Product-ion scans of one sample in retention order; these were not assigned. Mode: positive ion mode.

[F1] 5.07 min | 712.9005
84.0452, 0.16
86.0612, 0.71
120.0503, 0.14
129.0730, 0.64
143.0558, 0.18
159.0654, 0.16
176.0141, 0.32
187.1215, 0.27
189.0632, 0.14
199.1599, 0.26
201.1016, 0.67
203.0675, 0.15
226.1000, 0.17
229.0997, 0.30
231.0618, 1.00
232.0677, 0.14
247.0582, 0.34
258.0932, 0.32
275.1938, 0.15
284.1474, 0.24
286.1237, 0.22
302.1029, 0.45
385.2008, 0.14
399.1252, 0.32
417.1379, 0.41
422.2717, 0.20
530.2214, 0.21
664.4161, 0.14

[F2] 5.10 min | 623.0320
269.9214, 0.04
289.9295, 0.06
290.9150, 0.04
291.9253, 0.04
329.9461, 0.04
331.9430, 0.11
351.9498, 0.09
353.9464, 0.05
373.9576, 0.04
393.9625, 0.23
395.9585, 0.04
413.9705, 0.13
415.9652, 0.14
455.9828, 0.19
457.9804, 0.06
475.9888, 0.21
477.9843, 0.36
478.9833, 0.05
540.0033, 1.00
541.0052, 0.09
558.0143, 0.34
623.0314, 0.96

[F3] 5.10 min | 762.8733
101.0379, 0.12
104.0209, 0.19
120.0508, 1.00
129.0738, 0.29
157.0348, 0.17
160.0170, 0.30
203.0460, 0.22
219.0620, 0.18
219.1298, 0.25
228.1154, 0.21
229.0451, 0.37
235.0908, 0.29
247.0578, 0.31
248.1250, 0.16
263.0901, 0.19
276.1165, 0.13
316.0836, 0.13
326.0668, 0.16
327.1195, 0.15
344.0819, 0.46
344.1465, 0.17
345.0820, 0.13
350.1250, 0.18
362.0917, 0.62
363.0948, 0.13
375.1904, 0.14
481.1707, 0.17
509.1685, 0.29

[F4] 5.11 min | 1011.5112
120.0506, 0.20
160.0176, 0.05
212.0837, 0.23
228.1166, 0.04
230.0579, 0.04
247.0553, 0.04
247.0884, 0.08
326.1333, 0.04
327.1179, 0.20
328.1226, 0.04
344.0818, 0.17
344.1462, 1.00
345.1498, 0.18
362.0912, 0.35
363.0963, 0.06
366.1309, 0.05
481.1703, 0.13
509.1673, 0.33
510.1716, 0.11
511.1691, 0.05
608.2363, 0.20
609.2359, 0.07
644.2611, 0.05
1005.5043, 0.06
1005.8333, 0.08
1006.1713, 0.07
1006.5049, 0.04
1011.5120, 0.93

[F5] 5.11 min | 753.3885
102.0221, 0.10
120.0496, 0.25
129.0731, 0.13
133.0329, 0.18
160.0199, 0.09
171.0503, 0.08
172.0469, 0.09
184.0870, 0.08
203.0432, 0.08
212.0821, 0.45
229.0453, 0.13
230.0615, 0.13
247.0574, 0.10
247.0867, 0.25
247.1263, 0.10
263.1257, 0.08
310.0980, 0.12
327.1187, 0.53
344.0858, 0.24
344.1464, 1.00
345.1497, 0.18
362.0929, 0.24
362.1671, 0.09
481.1755, 0.09
491.1579, 0.08
509.1680, 0.27
510.1648, 0.08
608.2415, 0.18

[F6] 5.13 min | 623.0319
287.9332, 0.04
289.9282, 0.06
331.9431, 0.13
351.9512, 0.09
373.9558, 0.04
393.9629, 0.24
395.9598, 0.04
413.9694, 0.15
415.9662, 0.13
455.9816, 0.19
457.9788, 0.07
475.9895, 0.23
477.9849, 0.39
540.0038, 1.00
541.0051, 0.10
558.0150, 0.35
623.0314, 0.96

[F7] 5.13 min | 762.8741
104.0198, 0.24
117.0722, 0.13
120.0510, 1.00
121.0538, 0.18
129.0725, 0.49
160.0166, 0.26
175.0485, 0.16
203.0448, 0.35
219.0626, 0.14
219.1278, 0.20
228.1160, 0.23
229.0457, 0.56
235.0902, 0.38
247.0569, 0.57
248.1254, 0.18
263.0883, 0.27
316.0845, 0.17
326.0714, 0.21
344.0810, 0.57
344.1453, 0.21
345.0881, 0.13
350.1282, 0.18
362.0926, 0.70
375.1921, 0.21
481.1720, 0.13
509.1662, 0.30
590.2291, 0.16
608.2365, 0.14

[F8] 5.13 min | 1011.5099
70.0275, 0.04
120.0501, 0.23
133.0312, 0.06
160.0184, 0.04
212.0826, 0.16
247.0594, 0.04
247.0869, 0.11
327.1204, 0.19
328.1227, 0.06
344.0794, 0.18
344.1465, 1.00
345.1483, 0.16
362.0930, 0.35
363.0964, 0.05
366.1264, 0.10
481.1724, 0.15
509.1681, 0.36
510.1682, 0.07
511.1652, 0.04
608.2373, 0.21
609.2402, 0.05
736.3083, 0.04
743.3336, 0.04
842.1284, 0.05
911.5036, 0.04
1005.8383, 0.04
1006.1828, 0.07
1011.5117, 0.68

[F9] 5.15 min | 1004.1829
120.0511, 0.03
133.0323, 0.02
167.0568, 0.01
184.0847, 0.03
212.0830, 0.16
213.0820, 0.02
230.0596, 0.02
247.0875, 0.09
299.1224, 0.02
310.0894, 0.02
326.1339, 0.03
327.1185, 0.19
328.1220, 0.03
344.0807, 0.03
344.1460, 1.00
345.1491, 0.15
346.1491, 0.02
362.0926, 0.05
481.1693, 0.03
509.1676, 0.10
510.1673, 0.03
530.2181, 0.03
608.2374, 0.07
609.2422, 0.02
644.2653, 0.08
645.2656, 0.02
743.3386, 0.02
883.3655, 0.02

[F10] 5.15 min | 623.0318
269.9215, 0.05
289.9293, 0.05
290.9135, 0.05
291.9258, 0.04
331.9429, 0.10
333.9393, 0.04
351.9504, 0.08
353.9453, 0.05
393.9618, 0.19
395.9591, 0.05
413.9695, 0.13
415.9655, 0.15
455.9820, 0.19
457.9777, 0.07
475.9892, 0.20
477.9846, 0.36
540.0038, 1.00
541.0073, 0.09
558.0150, 0.32
623.0319, 0.96

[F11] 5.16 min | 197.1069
70.0276, 0.31
72.0432, 0.14
98.0264, 0.59
98.9410, 0.07
99.0275, 0.04
100.0413, 0.08
111.9981, 0.06
124.0831, 0.62
126.0477, 0.05
127.0596, 0.05
141.1119, 0.15
149.0793, 0.05
151.0960, 0.05
153.0391, 0.20
154.0472, 1.00
155.0503, 0.09
169.1087, 0.31
180.0774, 0.11
197.1063, 0.38

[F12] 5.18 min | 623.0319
269.9219, 0.04
287.9334, 0.05
289.9297, 0.07
290.9135, 0.04
291.9259, 0.05
329.9458, 0.05
331.9425, 0.14
351.9507, 0.11
353.9462, 0.04
393.9624, 0.23
395.9589, 0.04
413.9695, 0.16
415.9670, 0.14
455.9827, 0.20
457.9789, 0.06
475.9900, 0.23
477.9852, 0.37
478.9861, 0.04
540.0037, 1.00
541.0063, 0.09
558.0150, 0.30
623.0316, 0.86

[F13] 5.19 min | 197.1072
70.0259, 0.49
72.0423, 0.21
98.0264, 0.74
100.0428, 0.12
111.9971, 0.08
121.0458, 0.06
124.0817, 0.58
125.0392, 0.05
125.0824, 0.06
126.0519, 0.09
127.0536, 0.07
137.0438, 0.05
141.1116, 0.22
152.0810, 0.09
153.0404, 0.20
154.0475, 1.00
155.0543, 0.14
169.1089, 0.36
180.0808, 0.07
195.0902, 0.07
197.1066, 0.47

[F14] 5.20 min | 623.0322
269.9207, 0.05
287.9342, 0.05
289.9289, 0.08
290.9133, 0.05
291.9249, 0.05
311.9341, 0.04
329.9468, 0.04
331.9424, 0.13
333.9388, 0.04
351.9494, 0.10
352.9345, 0.04
373.9567, 0.04
391.9689, 0.04
393.9630, 0.26
413.9700, 0.15
415.9655, 0.15
455.9825, 0.20
457.9781, 0.06
475.9892, 0.23
477.9846, 0.41
478.9810, 0.04
540.0035, 1.00
541.0057, 0.10
558.0144, 0.34
623.0317, 0.87

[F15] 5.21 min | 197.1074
68.0119, 0.04
70.0267, 0.43
72.0422, 0.16
98.0266, 0.64
100.0425, 0.19
110.0286, 0.04
111.9968, 0.06
121.0462, 0.05
124.0821, 0.53
137.0432, 0.09
137.0770, 0.05
141.1108, 0.06
149.0814, 0.05
153.0411, 0.19
154.0475, 1.00
155.0522, 0.08
169.1094, 0.21
180.0795, 0.07
197.1071, 0.40

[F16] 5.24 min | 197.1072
70.0264, 0.41
72.0416, 0.18
98.0257, 0.62
100.0423, 0.13
110.0314, 0.04
124.0818, 0.36
125.0805, 0.05
126.0488, 0.08
135.0632, 0.05
137.0416, 0.07
141.1109, 0.21
153.0383, 0.18
154.0476, 1.00
155.0525, 0.11
169.1089, 0.39
180.0795, 0.13
195.0912, 0.05
197.1072, 0.52

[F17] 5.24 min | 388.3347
84.0447, 0.05
88.0412, 0.07
114.0612, 0.06
132.0730, 0.47
148.9867, 0.05
150.0839, 0.07
194.9970, 0.06
283.2499, 1.00
284.2499, 0.16

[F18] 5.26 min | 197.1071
70.0260, 0.40
72.0414, 0.20
96.0103, 0.05
98.0268, 0.55
99.0572, 0.06
100.0427, 0.13
111.9930, 0.07
113.0375, 0.05
124.0827, 0.52
126.0481, 0.07
137.0420, 0.11
141.1089, 0.11
153.0404, 0.20
154.0476, 1.00
155.0526, 0.07
169.1098, 0.24
180.0761, 0.05
197.1078, 0.41

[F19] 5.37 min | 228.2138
88.0409, 0.19
95.0511, 0.06
98.9451, 0.05
102.0587, 0.12
116.0780, 0.04
122.0497, 0.04
228.2125, 1.00

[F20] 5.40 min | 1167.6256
120.0517, 0.22
129.0725, 0.17
166.0627, 0.20
167.0647, 0.10
201.1054, 0.08
205.0781, 0.14
223.0893, 0.44
224.0908, 0.09
370.1678, 1.00
371.1666, 0.18
470.2459, 0.11
483.2543, 0.13
484.2697, 0.10
488.2504, 0.11
559.3594, 0.09
611.3485, 0.14
668.3785, 0.57
669.3799, 0.23
781.4594, 0.35
782.4642, 0.22
880.5341, 0.21
967.5699, 0.25
968.5712, 0.26
969.5668, 0.09
1075.0914, 0.10
1075.3247, 0.08
1123.6661, 0.12
1167.6379, 0.20

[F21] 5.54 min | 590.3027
86.0606, 0.02
120.0561, 0.02
164.1067, 0.02
244.0698, 0.06
261.0519, 0.02
311.2361, 0.02
311.2834, 1.00
312.2859, 0.25
313.2860, 0.04
510.3508, 0.04
511.3452, 0.02
547.2916, 0.06
548.2968, 0.02

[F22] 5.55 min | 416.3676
111.0509, 0.03
283.2498, 0.71
284.2533, 0.19
285.2573, 0.04
297.2654, 1.00
298.2686, 0.33
416.3656, 0.08

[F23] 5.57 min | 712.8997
86.0610, 0.65
120.0492, 0.15
129.0738, 0.27
176.0153, 0.13
187.1213, 0.10
199.1598, 0.19
201.1034, 0.56
203.0635, 0.18
226.1002, 0.11
229.1007, 0.30
231.0618, 1.00
232.0654, 0.10
233.0584, 0.10
243.1264, 0.09
247.0532, 0.18
258.0918, 0.19
274.1117, 0.14
275.1916, 0.12
284.1452, 0.28
300.1595, 0.11
302.1037, 0.36
342.1924, 0.10
399.1226, 0.25
417.1368, 0.40
418.1347, 0.10
502.2358, 0.09
530.2236, 0.15
664.4175, 0.10

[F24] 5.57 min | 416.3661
83.0482, 0.03
119.0567, 0.04
130.9729, 0.03
151.0188, 0.03
283.2480, 0.60
284.2527, 0.15
285.2585, 0.03
297.2659, 1.00
298.2679, 0.27
299.2729, 0.03
416.3717, 0.10

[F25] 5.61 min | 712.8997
86.0609, 0.36
120.0524, 0.20
129.0730, 0.21
176.0144, 0.19
187.0494, 0.09
189.0644, 0.09
199.1609, 0.09
201.1044, 0.50
203.0630, 0.13
226.0987, 0.13
229.1011, 0.22
231.0614, 1.00
232.0664, 0.18
247.0584, 0.21
258.0938, 0.13
266.1357, 0.09
284.1465, 0.16
286.1235, 0.15
300.1437, 0.20
302.1036, 0.51
385.2021, 0.13
399.1299, 0.22
417.1375, 0.42
419.1311, 0.11
432.7628, 0.11
433.1364, 0.09
502.2293, 0.09
664.4223, 0.09

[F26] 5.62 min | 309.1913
97.0428, 1.00
130.9747, 0.75
307.1497, 0.71
307.2966, 0.66
309.1903, 0.87

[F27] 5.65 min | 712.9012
86.0613, 0.32
120.0498, 0.18
129.0720, 0.19
147.0875, 0.09
176.0139, 0.19
187.1229, 0.10
199.1595, 0.13
201.1023, 0.26
203.0646, 0.16
229.1019, 0.25
231.0617, 1.00
232.0644, 0.11
247.0551, 0.14
258.0939, 0.24
274.1054, 0.09
275.1942, 0.09
284.1468, 0.18
286.1332, 0.15
300.1419, 0.12
302.1020, 0.40
303.1047, 0.11
318.1052, 0.09
399.1218, 0.26
417.1354, 0.53
418.1369, 0.11
422.2637, 0.09
519.2615, 0.09
530.2281, 0.12

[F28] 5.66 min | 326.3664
186.1989, 0.19
326.3668, 1.00

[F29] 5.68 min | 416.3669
88.0397, 0.07
114.0586, 0.06
119.0536, 0.04
132.0733, 0.79
133.0752, 0.08
150.0860, 0.10
151.0874, 0.03
174.9892, 0.02
251.0292, 0.29
252.0382, 0.04
283.2481, 0.04
297.2628, 0.03
307.0966, 0.07
311.2818, 1.00
312.2872, 0.27
363.1659, 0.06
416.3670, 0.25

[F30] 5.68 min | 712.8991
86.0610, 0.43
120.0512, 0.13
129.0734, 0.32
161.0689, 0.11
176.0121, 0.14
187.1228, 0.15
201.1021, 0.51
203.0652, 0.14
229.1011, 0.16
231.0612, 1.00
232.0661, 0.14
247.0569, 0.14
258.0957, 0.13
277.1047, 0.12
284.1461, 0.30
286.1288, 0.19
300.1451, 0.20
302.1043, 0.47
302.1614, 0.11
346.0995, 0.11
399.1270, 0.20
417.1358, 0.46
418.1417, 0.11
519.2563, 0.47
530.2234, 0.25
537.4817, 0.11
664.4087, 0.10
709.5000, 0.39

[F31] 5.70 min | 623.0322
287.9334, 0.04
289.9277, 0.06
290.9145, 0.04
331.9423, 0.12
351.9496, 0.08
353.9464, 0.05
393.9628, 0.23
413.9704, 0.12
415.9654, 0.13
455.9823, 0.20
457.9786, 0.06
475.9888, 0.22
477.9852, 0.35
540.0034, 1.00
541.0058, 0.10
558.0151, 0.32
619.4419, 0.07
620.4420, 0.07
623.0317, 0.96

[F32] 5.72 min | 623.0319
269.9224, 0.05
289.9294, 0.07
290.9138, 0.04
291.9268, 0.05
331.9428, 0.12
351.9501, 0.10
353.9463, 0.06
373.9562, 0.04
393.9623, 0.22
395.9607, 0.05
413.9697, 0.14
415.9651, 0.14
455.9831, 0.19
457.9785, 0.06
475.9887, 0.21
477.9851, 0.35
540.0037, 1.00
541.0060, 0.09
558.0151, 0.34
619.4387, 0.05
620.4433, 0.05
623.0309, 0.97

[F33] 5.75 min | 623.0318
125.9615, 0.05
287.9353, 0.04
289.9297, 0.08
290.9143, 0.05
311.9364, 0.04
331.9428, 0.13
333.9392, 0.04
351.9507, 0.09
353.9466, 0.06
373.9561, 0.05
393.9628, 0.22
395.9571, 0.05
413.9701, 0.15
415.9653, 0.14
455.9820, 0.20
457.9776, 0.07
475.9895, 0.22
477.9849, 0.40
540.0033, 1.00
541.0035, 0.10
558.0148, 0.35
559.0178, 0.04
619.4386, 0.05
623.0310, 0.90

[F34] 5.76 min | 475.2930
147.0896, 0.05
251.0303, 1.00
252.0332, 0.15
253.0347, 0.02
269.0429, 0.02
307.0967, 0.76
308.1015, 0.15
309.1020, 0.03
311.2814, 0.02
325.1070, 0.02
363.1624, 0.59
364.1655, 0.16
365.1663, 0.02
419.2304, 0.03
420.2322, 0.02
445.2903, 0.03

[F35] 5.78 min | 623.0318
269.9218, 0.05
287.9335, 0.04
289.9289, 0.07
290.9137, 0.04
329.9464, 0.05
331.9429, 0.13
351.9495, 0.08
353.9460, 0.04
373.9571, 0.05
393.9629, 0.21
413.9705, 0.15
415.9641, 0.13
455.9825, 0.20
457.9775, 0.06
475.9886, 0.24
477.9850, 0.37
540.0040, 1.00
541.0059, 0.10
558.0150, 0.32
623.0323, 0.98

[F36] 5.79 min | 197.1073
70.0275, 0.62
72.0403, 0.11
98.0266, 0.48
100.0426, 0.18
109.0352, 0.06
124.0819, 0.38
125.0414, 0.09
126.0471, 0.08
137.0455, 0.10
141.1096, 0.13
153.0410, 0.25
154.0474, 1.00
169.1093, 0.23
180.0774, 0.09
197.1069, 0.27

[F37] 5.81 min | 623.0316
287.9344, 0.05
289.9297, 0.08
331.9438, 0.13
333.9392, 0.04
351.9498, 0.08
353.9464, 0.04
373.9572, 0.05
393.9638, 0.22
413.9694, 0.15
415.9651, 0.16
455.9820, 0.20
457.9761, 0.06
475.9897, 0.24
477.9845, 0.37
478.9855, 0.04
540.0035, 1.00
541.0082, 0.10
558.0141, 0.33
623.0309, 0.94

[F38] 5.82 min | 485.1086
485.1073, 1.00

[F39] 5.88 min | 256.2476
83.0495, 0.03
88.0411, 0.07
95.0514, 0.03
97.0681, 0.03
102.0587, 0.13
116.0764, 0.05
158.1278, 0.04
256.2475, 1.00

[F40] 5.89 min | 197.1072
70.0257, 0.20
72.0426, 0.26
82.0300, 0.06
98.0263, 0.46
100.0421, 0.12
111.9944, 0.07
124.0848, 0.22
141.1100, 0.12
149.0805, 0.06
152.0833, 0.07
153.0407, 0.30
153.1123, 0.05
154.0474, 1.00
155.0490, 0.07
158.0039, 0.06
169.1100, 0.25
170.1100, 0.06
180.0771, 0.09
197.1059, 0.34

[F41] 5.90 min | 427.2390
81.0325, 0.02
83.0490, 0.04
84.0447, 0.04
95.0498, 0.03
109.0687, 0.05
129.0766, 0.03
167.0805, 0.08
188.9931, 0.04
299.2472, 0.03
301.1025, 0.04
301.1252, 0.04
311.2824, 1.00
312.2850, 0.19
313.2911, 0.03
315.1096, 0.06
327.2748, 0.05
427.2370, 0.25

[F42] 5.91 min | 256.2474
88.0384, 0.05
102.0591, 0.10
116.0767, 0.04
130.0935, 0.10
256.2463, 1.00

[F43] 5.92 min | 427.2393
84.0446, 0.06
95.0518, 0.05
167.0781, 0.05
188.9948, 0.03
284.0730, 0.03
299.2414, 0.06
300.2432, 0.03
301.1220, 0.05
311.2827, 1.00
312.2838, 0.16
315.1099, 0.06
328.2828, 0.03
427.2379, 0.20

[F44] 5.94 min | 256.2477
74.0216, 0.03
88.0405, 0.13
100.0425, 0.04
102.0579, 0.12
116.0760, 0.07
130.0935, 0.03
144.1126, 0.03
256.2463, 1.00

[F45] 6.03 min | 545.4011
154.9845, 0.06
263.1178, 0.06
370.3304, 0.15
371.3355, 0.05
545.4003, 1.00

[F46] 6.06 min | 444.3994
84.0444, 0.05
116.0757, 0.03
301.1026, 0.03
311.2822, 1.00
312.2864, 0.30
325.2975, 0.11
444.4007, 0.10

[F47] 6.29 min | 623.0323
269.9234, 0.05
287.9319, 0.04
289.9306, 0.07
290.9137, 0.04
291.9260, 0.04
329.9459, 0.05
331.9438, 0.12
333.9376, 0.04
351.9508, 0.10
352.9366, 0.04
353.9439, 0.06
373.9569, 0.05
393.9630, 0.24
395.9593, 0.05
413.9700, 0.17
415.9654, 0.15
455.9825, 0.19
457.9794, 0.07
475.9888, 0.21
477.9847, 0.38
478.9851, 0.05
540.0031, 1.00
541.0052, 0.09
558.0152, 0.31
623.0311, 0.86

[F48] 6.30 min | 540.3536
225.0254, 0.04
256.2448, 0.09
282.2632, 0.15
284.2796, 0.06
284.9985, 0.05
299.0455, 0.04
299.2914, 0.05
311.2823, 0.06
355.0626, 0.10
357.0544, 0.04
369.3203, 0.04
371.0906, 0.04
441.2126, 0.05
497.2660, 0.09
498.2803, 0.04
540.3534, 1.00

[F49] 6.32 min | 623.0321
269.9234, 0.06
287.9337, 0.04
289.9294, 0.08
291.9255, 0.04
309.9396, 0.04
329.9464, 0.04
331.9428, 0.13
333.9389, 0.04
351.9500, 0.10
353.9458, 0.04
393.9633, 0.25
395.9596, 0.04
413.9696, 0.14
415.9661, 0.12
455.9835, 0.22
457.9794, 0.06
475.9897, 0.22
477.9850, 0.39
540.0035, 1.00
541.0071, 0.11
558.0144, 0.33
623.0323, 0.85

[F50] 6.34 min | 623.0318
125.9617, 0.06
269.9222, 0.05
287.9332, 0.05
289.9294, 0.10
290.9160, 0.05
329.9480, 0.05
331.9431, 0.13
333.9383, 0.06
349.9551, 0.04
351.9496, 0.09
352.9347, 0.05
353.9442, 0.05
373.9527, 0.05
393.9633, 0.26
395.9583, 0.05
413.9697, 0.17
415.9651, 0.17
455.9823, 0.21
457.9763, 0.08
475.9889, 0.24
477.9853, 0.42
478.9832, 0.04
540.0038, 1.00
541.0073, 0.11
558.0144, 0.36
623.0320, 0.87

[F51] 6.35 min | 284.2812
88.0405, 0.07
93.0361, 0.03
102.0580, 0.12
114.0627, 0.03
121.0717, 0.04
124.0557, 0.03
130.0932, 0.03
149.1058, 0.03
158.1304, 0.04
214.1945, 0.04
282.2064, 0.03
284.2806, 1.00

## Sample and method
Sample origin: Staphylococcus sp.
Mass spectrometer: impact HD
This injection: setting: human skin isolate; extract: SPE HLB, 100% MeOH elution; material: culture extract of skin isolate; medium: TSB
Data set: Human Skin Microbiome Isolates
Accession: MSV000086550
